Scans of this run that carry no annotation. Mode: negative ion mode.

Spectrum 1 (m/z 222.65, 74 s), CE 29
BIG PEAKS (above 30% of base peak) at m/z 178.69.
MID-SIZE PEAKS (10-30%) at m/z 178.00.
SMALL PEAKS (below 10%) at m/z 86.81, 134.95, 152.76, 161.13, 176.11, 185.03, 187.01, 199.99, 203.97, 204.91, 207.06, 208.82, 222.68.

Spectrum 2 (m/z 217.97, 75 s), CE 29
BIG PEAKS (above 30% of base peak) at m/z 120.75.

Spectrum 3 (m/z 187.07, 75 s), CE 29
BIG PEAKS (above 30% of base peak) at m/z 124.85.
SMALL PEAKS (below 10%) at m/z 126.00, 166.94, 168.11, 169.01, 187.11.

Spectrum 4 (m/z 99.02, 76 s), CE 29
BIG PEAKS (above 30% of base peak) at m/z 98.78.
SMALL PEAKS (below 10%) at m/z 54.69.

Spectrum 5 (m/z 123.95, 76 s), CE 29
BIG PEAKS (above 30% of base peak) at m/z 61.65, 79.77.
MID-SIZE PEAKS (10-30%) at m/z 79.16, 123.97.
SMALL PEAKS (below 10%) at m/z 103.99, 104.92.

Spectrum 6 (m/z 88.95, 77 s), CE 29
BIG PEAKS (above 30% of base peak) at m/z 88.80.
SMALL PEAKS (below 10%) at m/z 70.95.

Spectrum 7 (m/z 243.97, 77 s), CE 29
BIG PEAKS (above 30% of base peak) at m/z 95.85, 117.88, 164.01, 225.93.
SMALL PEAKS (below 10%) at m/z 79.86, 80.61, 96.75, 118.75, 162.02, 163.35, 164.99, 181.89, 197.91, 198.99, 200.08, 226.92, 229.78.

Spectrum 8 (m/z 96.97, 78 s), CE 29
BIG PEAKS (above 30% of base peak) at m/z 96.69.
SMALL PEAKS (below 10%) at m/z 52.75.

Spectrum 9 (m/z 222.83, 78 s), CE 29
BIG PEAKS (above 30% of base peak) at m/z 178.63.
SMALL PEAKS (below 10%) at m/z 134.95, 163.39, 176.72, 180.92, 186.18, 199.89, 204.85, 208.79, 217.62, 222.90.

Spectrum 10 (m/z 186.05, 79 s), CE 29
BIG PEAKS (above 30% of base peak) at m/z 123.86, 124.88, 140.77, 146.88, 147.95, 166.01, 166.99, 168.09.
MID-SIZE PEAKS (10-30%) at m/z 89.99, 90.88, 91.87, 92.95, 115.88, 116.78, 121.74, 122.96, 142.04, 142.94, 149.03, 168.96, 186.30.
SMALL PEAKS (below 10%) at m/z 109.68, 110.66, 134.78, 135.86, 154.05, 154.96, 164.94.

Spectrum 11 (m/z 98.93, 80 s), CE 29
BIG PEAKS (above 30% of base peak) at m/z 98.68.
SMALL PEAKS (below 10%) at m/z 54.81.

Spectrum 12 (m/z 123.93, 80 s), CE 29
BIG PEAKS (above 30% of base peak) at m/z 61.66, 79.81.
MID-SIZE PEAKS (10-30%) at m/z 79.05, 123.81.
SMALL PEAKS (below 10%) at m/z 91.64, 103.84, 104.80.

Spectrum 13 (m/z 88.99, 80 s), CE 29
BIG PEAKS (above 30% of base peak) at m/z 88.89.
SMALL PEAKS (below 10%) at m/z 74.88.

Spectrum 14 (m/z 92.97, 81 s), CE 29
BIG PEAKS (above 30% of base peak) at m/z 92.73.
SMALL PEAKS (below 10%) at m/z 60.90.

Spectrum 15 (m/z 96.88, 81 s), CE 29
BIG PEAKS (above 30% of base peak) at m/z 96.64.
SMALL PEAKS (below 10%) at m/z 52.80.

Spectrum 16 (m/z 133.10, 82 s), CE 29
BIG PEAKS (above 30% of base peak) at m/z 132.95.

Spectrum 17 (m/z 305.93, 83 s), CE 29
BIG PEAKS (above 30% of base peak) at m/z 132.97, 189.14, 190.05, 190.97, 261.07, 287.16, 288.24, 289.12, 306.03.
MID-SIZE PEAKS (10-30%) at m/z 114.76, 133.98, 243.14, 281.13, 292.75.
SMALL PEAKS (below 10%) at m/z 93.14, 111.74, 176.68, 203.17, 217.69, 218.87, 228.25, 245.01, 265.38, 269.39, 277.40, 278.28, 278.98, 294.91.

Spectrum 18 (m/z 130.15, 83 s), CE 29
BIG PEAKS (above 30% of base peak) at m/z 129.96.
SMALL PEAKS (below 10%) at m/z 129.03.

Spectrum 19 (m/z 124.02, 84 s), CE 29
BIG PEAKS (above 30% of base peak) at m/z 61.62, 79.73.
MID-SIZE PEAKS (10-30%) at m/z 79.12, 123.95.
SMALL PEAKS (below 10%) at m/z 91.81, 104.00, 104.88.

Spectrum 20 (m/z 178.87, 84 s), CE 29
BIG PEAKS (above 30% of base peak) at m/z 134.63.
MID-SIZE PEAKS (10-30%) at m/z 132.98, 142.93, 161.01.
SMALL PEAKS (below 10%) at m/z 86.92, 88.32, 88.92, 100.80, 106.70, 112.69, 116.87, 118.87, 130.87, 136.01, 148.66, 150.00, 150.89, 158.97, 160.38, 178.92.

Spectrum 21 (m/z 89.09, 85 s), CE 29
BIG PEAKS (above 30% of base peak) at m/z 88.75.
MID-SIZE PEAKS (10-30%) at m/z 87.91.

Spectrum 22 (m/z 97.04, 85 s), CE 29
BIG PEAKS (above 30% of base peak) at m/z 52.78.

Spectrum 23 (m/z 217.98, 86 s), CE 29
BIG PEAKS (above 30% of base peak) at m/z 87.89.
SMALL PEAKS (below 10%) at m/z 145.90.

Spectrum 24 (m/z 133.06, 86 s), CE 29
BIG PEAKS (above 30% of base peak) at m/z 132.92.
SMALL PEAKS (below 10%) at m/z 131.78.

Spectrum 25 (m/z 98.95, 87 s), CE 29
BIG PEAKS (above 30% of base peak) at m/z 98.68.
SMALL PEAKS (below 10%) at m/z 54.79.

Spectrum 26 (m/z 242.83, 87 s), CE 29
BIG PEAKS (above 30% of base peak) at m/z 163.07, 170.79.
SMALL PEAKS (below 10%) at m/z 96.74, 171.98, 198.81, 200.06, 215.01.

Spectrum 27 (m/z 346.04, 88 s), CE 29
BIG PEAKS (above 30% of base peak) at m/z 210.89.
SMALL PEAKS (below 10%) at m/z 211.84.

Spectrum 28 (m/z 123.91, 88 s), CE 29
BIG PEAKS (above 30% of base peak) at m/z 61.65, 79.68.
MID-SIZE PEAKS (10-30%) at m/z 123.82.
SMALL PEAKS (below 10%) at m/z 91.73, 92.82, 103.78, 104.88, 105.80.

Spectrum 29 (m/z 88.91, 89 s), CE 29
BIG PEAKS (above 30% of base peak) at m/z 88.71.
SMALL PEAKS (below 10%) at m/z 74.76.

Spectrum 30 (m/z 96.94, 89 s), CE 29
BIG PEAKS (above 30% of base peak) at m/z 96.67.
SMALL PEAKS (below 10%) at m/z 52.79.

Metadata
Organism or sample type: Nicotiana tabacum
Sample: strain: White Burley; method: LC-MS negative ion mode, Thermo LTQ; material: leaf
Study: M-CMV infected Nicotiana tabacum
